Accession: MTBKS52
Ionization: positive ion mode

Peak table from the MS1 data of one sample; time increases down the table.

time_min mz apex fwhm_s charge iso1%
0.14 142.962 1.2e1 3 - -
0.18 112.958 1.3e1 4 - -
0.19 186.955 2.1e1 4 - -
0.22 145.937 2.7e1 7 - -
0.25 135.948 1.7e1 9 - -
0.25 186.961 2.2e1 4 - -
0.26 117.939 2.2e1 4 - -
0.29 143.962 2.1e1 13 - -
0.34 182.972 1.2e1 4 - -
0.39 117.936 2.7e1 18 - -
0.46 145.937 3.0e1 5 - -
0.48 135.943 1.2e1 5 - -
0.52 258.882 1.3e1 3 - -
0.52 107.950 1.2e1 11 - -
0.58 113.965 4.9e1 15 - -
0.60 118.942 1.7e1 11 - -
0.61 186.954 2.5e1 11 - -
0.63 186.961 2.5e1 9 - -
0.64 128.953 3.2e1 6 - -
0.65 135.942 1.3e1 4 - -
0.67 130.969 3.7e1 6 - -
0.67 146.167 2.9e1 3 - -
0.70 526.902 5.8e1 3 - -
0.70 701.793 5.8e1 3 - -
0.70 100.024 5.3e1 4 - -
0.70 327.896 4.3e1 3 - -
0.70 557.855 4.3e1 3 - -
0.70 611.886 3.8e1 2 - -
0.70 646.839 3.2e1 3 - -
0.70 870.812 2.9e1 3 - -
0.70 454.889 2.6e1 2 - -
0.70 754.854 2.4e1 3 - -
0.70 583.888 2.1e1 2 - -
0.70 153.031 2.0e1 3 - -
0.70 241.997 1.8e1 4 - -
0.70 884.797 1.3e1 3 - -
0.71 411.921 5.6e1 2 - -
0.71 610.879 5.1e1 2 - -
0.71 442.864 4.5e1 3 - -
0.71 133.000 4.2e1 3 - -
0.71 452.898 4.0e1 4 - -
0.71 185.961 3.9e1 2 - -
0.71 446.820 3.7e1 3 - -
0.71 116.986 3.4e1 4 - -
0.71 482.855 3.2e1 3 - -
0.71 222.907 3.0e1 3 - -
0.71 285.894 2.7e1 3 - -
0.71 113.967 2.5e1 4 - -
0.71 110.680 2.4e1 3 - -
0.71 899.801 2.4e1 2 - -
0.71 245.864 2.1e1 3 - -
0.71 902.759 2.0e1 3 - -
0.71 485.842 1.5e1 4 - -
0.71 790.778 1.4e1 4 - -
0.72 215.915 5.5e1 3 - -
0.72 105.004 4.9e1 4 - -
0.72 256.940 4.5e1 4 - -
0.72 481.846 4.4e1 3 - -
0.72 117.946 3.9e1 4 - -
0.72 226.986 3.5e1 2 - -
0.72 301.896 3.3e1 5 - -
0.72 297.947 3.2e1 3 - -
0.72 123.042 3.1e1 4 - -
0.72 115.990 3.0e1 4 - -
0.72 756.824 2.6e1 3 - -
0.72 368.871 2.5e1 3 - -
0.72 156.016 2.2e1 4 - -
0.72 203.922 1.5e1 4 - -
0.73 445.836 4.0e1 4 - -
0.73 715.772 2.0e1 4 - -
0.74 265.929 3.5e1 3 - -
0.78 1436.335 6.1e1 3 - -
0.78 1360.363 5.2e1 3 - -
0.78 1107.479 5.1e1 3 - -
0.78 1470.317 4.3e1 3 - -
0.80 1452.311 6.1e1 2 - -
0.80 974.507 5.7e1 3 - -
0.80 1004.522 5.2e1 3 - -
0.80 866.594 5.1e1 3 - -
0.80 1047.484 5.0e1 2 - -
0.80 1072.501 4.4e1 3 - -
0.84 120.066 4.4e1 3 - -
0.84 116.034 2.8e1 2 - -
0.85 312.814 3.7e1 3 - -
0.85 131.053 5.0e1 3 - -
0.86 177.061 4.6e1 4 - -
0.86 285.012 3.2e1 3 - -
0.87 118.087 4.6e1 3 - -
0.87 127.040 3.9e1 3 - -
0.88 203.052 6.0e1 5 - -
0.88 277.028 2.4e1 4 - -
0.88 202.949 2.0e1 4 - -
0.89 513.114 3.1e1 3 - -
0.90 249.036 4.9e1 4 - -
0.90 159.050 2.8e1 3 - -
0.93 161.093 5.8e1 3 - -
0.93 134.047 4.9e1 4 - -
0.94 1189.412 5.9e1 3 - -
0.94 900.203 5.1e1 3 - -
0.94 458.184 4.7e1 2 - -
0.94 1044.370 3.9e1 2 - -
0.94 115.039 3.5e1 3 - -
0.95 259.081 6.1e1 2 - -
0.95 112.050 5.1e1 2 - -
0.95 1054.301 4.8e1 3 1 60
0.95 867.771 3.7e1 2 - -
0.95 204.087 3.5e1 3 - -
0.95 187.110 2.9e1 2 - -
0.95 333.079 2.5e1 3 - -
0.95 1228.353 2.3e1 3 - -
0.95 143.034 2.1e1 5 - -
0.96 618.228 5.9e1 2 - -
0.96 337.081 4.5e1 4 - -
0.96 708.207 4.0e1 2 - -
0.96 1125.316 3.8e1 2 - -
0.96 133.061 3.3e1 7 - -
0.96 740.168 3.0e1 5 - -
0.96 293.997 2.0e1 3 - -
0.96 836.127 4.9e1 3 - -
0.96 217.127 4.6e1 2 - -
0.96 577.093 3.8e1 3 - -
0.96 354.097 3.4e1 5 - -
0.96 146.090 3.4e1 2 - -
0.96 456.049 3.0e1 3 - -
0.97 776.112 5.4e1 4 1 43
0.97 775.126 2.6e1 4 - -
0.97 838.123 2.1e1 4 - -
0.98 859.111 6.0e1 4 - -
0.98 673.184 2.8e1 5 - -
0.98 1239.198 2.0e1 3 - -
0.98 799.123 1.9e1 3 - -
0.99 157.011 3.6e1 5 - -
0.99 805.173 3.4e1 5 - -
0.99 861.114 2.4e1 4 - -
1.00 531.057 4.6e1 4 - -
1.00 499.111 4.4e1 5 - -
1.00 322.968 3.4e1 4 - -
1.00 503.213 2.4e1 3 - -
1.00 321.957 2.2e1 4 - -
1.01 495.016 4.3e1 4 - -
1.01 460.198 4.8e1 3 - -
1.01 174.890 1.6e1 4 - -
1.02 501.022 2.1e1 5 - -
1.03 367.998 2.3e1 9 - -
1.04 230.996 2.0e1 5 - -
1.05 495.008 3.6e1 3 - -
1.06 265.016 2.8e1 7 - -
1.06 324.008 2.6e1 7 - -
1.07 333.960 1.8e1 6 - -
1.07 286.919 1.6e1 6 - -
1.07 157.014 3.0e1 5 - -
1.07 138.056 2.0e1 5 - -
1.08 128.955 1.5e1 8 - -
1.09 393.988 2.7e1 4 - -
1.10 348.070 3.7e1 7 - -
1.10 185.008 3.1e1 8 - -
1.11 261.054 2.6e1 6 - -
1.12 157.010 3.8e1 4 - -
1.12 177.958 1.2e1 8 - -
1.12 322.967 5.9e1 6 - -
1.12 189.040 1.7e1 4 - -
1.13 321.965 3.4e1 10 - -
1.13 205.951 3.1e1 10 - -
1.13 393.994 1.7e1 4 - -
1.13 366.097 1.3e1 3 - -
1.14 363.004 2.9e1 4 - -
1.16 365.103 5.2e1 3 - -
1.16 139.032 2.1e1 6 - -
1.16 495.024 1.5e1 5 - -
1.17 362.994 4.0e1 3 - -
1.18 147.077 2.3e1 5 - -
1.19 325.042 3.7e1 5 - -
1.21 113.964 2.6e1 24 - -
1.22 275.992 2.7e1 9 - -
1.23 141.960 3.9e1 10 - -
1.23 143.032 1.3e1 6 - -
1.24 365.105 4.5e1 8 - -
1.25 130.969 2.5e1 8 - -
1.27 277.104 2.8e1 4 - -
1.28 152.055 3.2e1 4 - -
1.29 127.041 1.4e1 8 - -
1.30 112.052 3.1e1 2 - -
1.30 115.040 2.5e1 5 - -
1.30 101.021 1.9e1 4 - -
1.30 145.963 1.9e1 5 - -
1.31 157.012 2.8e1 4 - -
1.31 543.101 2.4e1 3 - -
1.31 189.039 2.0e1 13 - -
1.31 695.125 1.7e1 2 - -
1.31 147.078 1.7e1 6 - -
1.32 485.121 2.3e1 3 - -
1.32 129.019 1.4e1 8 - -
1.34 161.092 5.5e1 2 - -
1.34 124.038 2.2e1 4 - -
1.35 141.958 3.7e1 8 - -
1.35 130.966 2.6e1 5 - -
1.36 175.112 1.2e1 4 - -
1.39 158.963 3.0e1 10 - -
1.39 364.064 2.3e1 2 - -
1.39 464.995 2.2e1 3 1 44
